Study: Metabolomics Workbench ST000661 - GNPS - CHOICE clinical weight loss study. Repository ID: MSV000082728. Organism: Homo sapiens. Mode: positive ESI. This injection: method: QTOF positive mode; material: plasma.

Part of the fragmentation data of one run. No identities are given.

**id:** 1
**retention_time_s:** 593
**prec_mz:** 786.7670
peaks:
* [184.0728, 100]
* [185.0797, 5]
* [236.2366, 7]
* [264.2680, 15]
* [504.5246, 5]
* [784.1532, 8]
* [786.7710, 73]

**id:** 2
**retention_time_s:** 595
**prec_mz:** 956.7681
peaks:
* [609.4903, 2]
* [611.5003, 11]
* [621.4795, 2]
* [623.4957, 2]
* [625.5186, 1]
* [635.5011, 3]
* [637.5269, 2]
* [645.4839, 2]
* [647.5056, 2]
* [874.6981, 3]
* [938.8249, 1]
* [939.7526, 5]
* [949.7235, 21]
* [956.7656, 100]

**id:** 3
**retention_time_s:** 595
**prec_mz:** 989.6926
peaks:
* [349.2159, 2]
* [373.2206, 2]
* [599.5183, 1]
* [647.5028, 2]
* [656.2467, 3]
* [687.5036, 2]
* [908.5101, 2]
* [923.7288, 1]
* [953.6130, 3]
* [954.5825, 1]
* [989.6944, 100]

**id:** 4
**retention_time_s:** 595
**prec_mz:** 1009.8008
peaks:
* [59.0634, 4]
* [622.4779, 4]
* [636.5070, 4]
* [687.5258, 3]
* [851.6953, 4]
* [924.7112, 75]
* [924.7687, 4]
* [949.7278, 38]
* [951.7288, 44]
* [1009.7979, 100]

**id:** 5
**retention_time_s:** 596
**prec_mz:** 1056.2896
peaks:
* [184.0735, 1]
* [221.0846, 2]
* [281.0557, 5]
* [282.0502, 2]
* [341.0176, 1]
* [355.0735, 11]
* [355.0964, 2]
* [357.0671, 3]
* [431.0858, 1]
* [503.1012, 2]
* [504.1076, 2]
* [505.1105, 3]
* [924.6877, 8]
* [1056.2981, 100]

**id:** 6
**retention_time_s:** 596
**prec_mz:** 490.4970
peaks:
* [56.0565, 5]
* [195.0299, 5]
* [252.2679, 98]
* [490.4944, 100]

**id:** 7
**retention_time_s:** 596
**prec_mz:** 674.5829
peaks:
* [147.1156, 4]
* [562.3885, 3]
* [616.1679, 2]
* [618.4512, 12]
* [674.5888, 100]

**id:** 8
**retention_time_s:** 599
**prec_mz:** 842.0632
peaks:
* [265.2803, 11]
* [317.1837, 8]
* [452.9734, 14]
* [453.9827, 37]
* [558.5553, 21]
* [559.5526, 10]
* [613.6046, 16]
* [629.9943, 52]
* [630.0231, 17]
* [824.0362, 100]
* [827.7259, 32]

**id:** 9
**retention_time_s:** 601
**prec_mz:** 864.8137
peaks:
* [197.0792, 7]
* [236.2394, 2]
* [262.2536, 14]
* [549.4842, 12]
* [575.5107, 2]
* [576.5149, 3]
* [577.5182, 46]
* [584.5731, 15]
* [603.5457, 3]
* [605.5562, 5]
* [714.5543, 2]
* [838.6780, 2]
* [846.8172, 5]
* [864.8156, 100]

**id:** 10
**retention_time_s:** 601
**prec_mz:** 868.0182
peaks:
* [262.2520, 81]
* [263.2551, 50]
* [549.5303, 39]
* [552.5112, 29]
* [575.4988, 30]
* [577.5288, 100]
* [579.5270, 60]
* [580.5367, 40]
* [584.5769, 45]
* [586.5941, 60]
* [593.5085, 30]
* [673.9767, 97]
* [864.6641, 37]
* [864.7098, 80]

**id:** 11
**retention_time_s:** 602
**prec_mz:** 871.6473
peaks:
* [571.4700, 15]
* [572.4741, 22]
* [573.4866, 62]
* [574.4908, 100]
* [575.5025, 61]
* [576.5065, 92]
* [597.4872, 39]
* [598.4893, 71]
* [599.5029, 33]
* [600.5056, 53]
* [602.5214, 8]
* [836.7199, 10]
* [853.7286, 12]
* [854.7307, 79]

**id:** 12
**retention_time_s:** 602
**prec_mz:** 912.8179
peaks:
* [59.0645, 12]
* [245.2258, 4]
* [263.2357, 7]
* [550.4857, 8]
* [551.4912, 4]
* [575.5058, 5]
* [597.4847, 42]
* [599.5002, 100]
* [601.5159, 50]
* [613.4804, 5]
* [625.5067, 5]
* [879.7504, 18]
* [895.7553, 8]
